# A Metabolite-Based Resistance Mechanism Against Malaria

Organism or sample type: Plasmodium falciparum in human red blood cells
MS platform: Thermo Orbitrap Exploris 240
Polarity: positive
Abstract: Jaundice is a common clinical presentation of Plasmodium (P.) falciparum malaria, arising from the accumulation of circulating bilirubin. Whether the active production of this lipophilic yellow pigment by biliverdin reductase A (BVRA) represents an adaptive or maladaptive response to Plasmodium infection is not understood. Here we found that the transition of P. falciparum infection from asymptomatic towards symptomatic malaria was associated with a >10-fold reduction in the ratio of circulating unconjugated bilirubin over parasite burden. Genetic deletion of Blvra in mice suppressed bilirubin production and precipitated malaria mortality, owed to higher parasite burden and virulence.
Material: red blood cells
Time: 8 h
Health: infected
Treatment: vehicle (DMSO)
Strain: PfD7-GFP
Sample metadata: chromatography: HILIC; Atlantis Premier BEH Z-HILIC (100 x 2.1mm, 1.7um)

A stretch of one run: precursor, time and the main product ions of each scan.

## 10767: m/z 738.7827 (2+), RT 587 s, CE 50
261.0878 (100), 262.0908 (38), 263.0844 (14), 157.1331 (3), 500.1911 (1)

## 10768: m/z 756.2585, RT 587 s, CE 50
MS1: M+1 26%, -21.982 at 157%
277.0600 (100), 279.0588 (69), 283.0714 (62), 475.1076 (37), 601.8716 (28)

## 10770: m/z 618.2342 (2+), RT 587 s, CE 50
261.0869 (100), 1040.8071 (26), 249.4163 (25), 171.2070 (24), 1077.3915 (23), 416.3422 (23), 688.5306 (23), 265.3116 (22), 788.2665 (22), 676.5336 (22), 313.3245 (22), 241.5240 (22), 151.6702 (22), 133.0513 (22), 165.3899 (21), 227.1977 (21), 310.2578 (21), 304.8318 (21), 232.0523 (21), 260.4432 (21), 289.8000 (21), 168.2461 (21), 371.1571 (21), 242.2030 (20), 285.9599 (20), 231.7925 (20), 561.3094 (20), 156.6222 (20), 339.4343 (20), 185.8828 (20), 694.4756 (20), 1149.2322 (20), 266.4232 (20), 364.8154 (19), 351.4506 (19), 360.0775 (19)

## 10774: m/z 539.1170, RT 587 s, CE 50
301.0185 (100), 539.1199 (16), 128.0944 (12), 270.9733 (12), 299.0040 (10)

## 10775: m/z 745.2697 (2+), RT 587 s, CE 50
261.0878 (100), 277.0618 (49), 262.0914 (24), 212.4946 (19), 271.2438 (18), 477.3191 (18), 469.2786 (17), 433.3603 (17)

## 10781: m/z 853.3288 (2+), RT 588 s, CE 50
239.1061 (100), 516.3438 (71), 1467.2844 (70), 1036.1324 (69), 251.3910 (68)

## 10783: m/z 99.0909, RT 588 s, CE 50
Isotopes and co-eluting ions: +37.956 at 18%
99.0916 (100), 94.9934 (73), 75.2910 (70), 50.1591 (65)

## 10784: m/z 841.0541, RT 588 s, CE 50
559.3893 (100), 588.8850 (92), 213.1824 (90), 274.5569 (89), 213.6015 (87)

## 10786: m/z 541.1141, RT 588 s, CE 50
303.0154 (100), 84.1749 (19), 156.1691 (19), 79.4530 (19), 111.4767 (18), 93.3641 (18), 57.7760 (17)

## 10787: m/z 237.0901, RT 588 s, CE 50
128.0943 (100), 207.8363 (99), 122.1412 (81), 219.1884 (77)

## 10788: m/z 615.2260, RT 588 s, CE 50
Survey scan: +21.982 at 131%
66.9880 (100), 216.1303 (95), 570.5836 (95), 73.9115 (95), 295.3195 (89), 207.9433 (86)

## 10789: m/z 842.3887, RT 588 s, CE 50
228.4293 (100), 271.5586 (59), 548.3018 (57), 632.5764 (55), 111.3321 (51), 164.6920 (48)

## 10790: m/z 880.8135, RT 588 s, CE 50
283.0690 (100), 368.1854 (83), 272.0861 (76), 200.0555 (74), 256.0789 (72), 218.2353 (69)

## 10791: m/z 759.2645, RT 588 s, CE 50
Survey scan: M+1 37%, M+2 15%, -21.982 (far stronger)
283.0695 (100), 261.0881 (9), 521.1671 (2), 324.0976 (1), 637.3993 (1), 356.1898 (1), 195.8193 (1)

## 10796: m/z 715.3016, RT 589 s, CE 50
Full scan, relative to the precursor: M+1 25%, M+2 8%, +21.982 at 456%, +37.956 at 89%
239.1056 (100), 131.1180 (10), 95.0950 (5), 513.1380 (5)

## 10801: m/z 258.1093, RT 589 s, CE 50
104.1069 (100), 124.9998 (26), 86.0965 (23), 212.0399 (12)

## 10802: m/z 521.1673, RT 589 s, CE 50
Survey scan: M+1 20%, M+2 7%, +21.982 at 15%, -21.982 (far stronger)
283.0696 (100), 261.0882 (7), 324.0924 (5)

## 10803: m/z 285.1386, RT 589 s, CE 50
241.1026 (100), 240.1104 (83), 88.0756 (30), 75.0218 (18), 150.9375 (18), 101.1028 (17)

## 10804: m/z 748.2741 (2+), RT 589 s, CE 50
261.0884 (100), 779.1917 (100), 289.2812 (98), 562.9404 (95), 224.7276 (91), 287.0339 (89)

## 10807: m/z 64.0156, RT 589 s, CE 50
47.9233 (100), 48.5689 (97), 53.5743 (87)

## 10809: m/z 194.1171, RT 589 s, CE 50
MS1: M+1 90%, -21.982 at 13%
135.0439 (100), 194.1174 (56), 58.0651 (30), 107.0491 (15)

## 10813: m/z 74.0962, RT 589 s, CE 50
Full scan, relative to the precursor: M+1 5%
74.0963 (100), 46.0650 (11)

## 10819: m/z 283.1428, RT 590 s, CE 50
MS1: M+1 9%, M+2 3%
240.1088 (100), 241.1025 (70), 252.9604 (48), 61.8935 (40)

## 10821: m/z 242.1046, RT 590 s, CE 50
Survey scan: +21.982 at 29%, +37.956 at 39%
242.1063 (100), 88.0756 (21), 132.1216 (20), 176.1365 (18), 229.0848 (17)

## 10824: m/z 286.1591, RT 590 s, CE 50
96.1865 (100), 131.0784 (96), 122.7365 (92), 219.5692 (89), 97.4156 (87), 221.2939 (84)

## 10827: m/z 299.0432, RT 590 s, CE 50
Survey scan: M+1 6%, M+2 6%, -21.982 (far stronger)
299.0410 (100), 128.8317 (21), 61.0127 (20), 52.0290 (18)

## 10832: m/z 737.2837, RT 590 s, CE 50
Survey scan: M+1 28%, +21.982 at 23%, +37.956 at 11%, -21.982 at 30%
261.0878 (100), 240.1346 (19), 259.1108 (19), 82.0514 (19)

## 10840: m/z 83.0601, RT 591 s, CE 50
42.0338 (100), 83.0602 (31)

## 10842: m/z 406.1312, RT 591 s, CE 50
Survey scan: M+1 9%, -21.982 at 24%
406.1315 (100), 92.6858 (32), 108.2071 (31), 69.5891 (30), 77.0934 (29), 106.4202 (29)

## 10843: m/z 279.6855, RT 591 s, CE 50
206.1522 (100), 58.0651 (71), 70.0654 (49), 120.0809 (48)

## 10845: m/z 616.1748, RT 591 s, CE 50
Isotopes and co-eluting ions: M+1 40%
616.1760 (100), 557.1635 (88), 498.1526 (77), 497.1416 (53), 482.1190 (15)

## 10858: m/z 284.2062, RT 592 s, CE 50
239.1066 (100), 89.0601 (20), 151.1741 (18), 93.9670 (17)

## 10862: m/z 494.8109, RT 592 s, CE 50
74.6884 (100), 77.9800 (98), 89.5152 (95), 439.2605 (91), 110.5446 (89), 52.6613 (85), 61.7388 (80)

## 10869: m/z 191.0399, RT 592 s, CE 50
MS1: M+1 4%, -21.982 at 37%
191.0404 (100), 173.0306 (32), 105.9638 (29), 72.0086 (27), 144.8681 (24)

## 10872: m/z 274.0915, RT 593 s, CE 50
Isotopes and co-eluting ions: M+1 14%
130.0501 (100), 169.0215 (83), 84.8405 (81), 128.8379 (78)

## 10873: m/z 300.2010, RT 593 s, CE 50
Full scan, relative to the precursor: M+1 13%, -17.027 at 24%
208.2454 (100), 60.0760 (98)

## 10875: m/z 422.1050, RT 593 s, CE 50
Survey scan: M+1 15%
336.6761 (100), 307.3558 (96), 87.2969 (87), 245.9425 (82), 59.1015 (80), 146.3140 (78)

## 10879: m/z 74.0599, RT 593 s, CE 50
46.0650 (100), 74.0601 (6)

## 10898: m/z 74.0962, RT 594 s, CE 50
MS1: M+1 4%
74.0963 (100), 46.0650 (11)

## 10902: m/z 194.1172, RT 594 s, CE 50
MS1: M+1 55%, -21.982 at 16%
135.0440 (100), 194.1167 (56), 58.0649 (31), 107.0493 (25), 73.9837 (6)
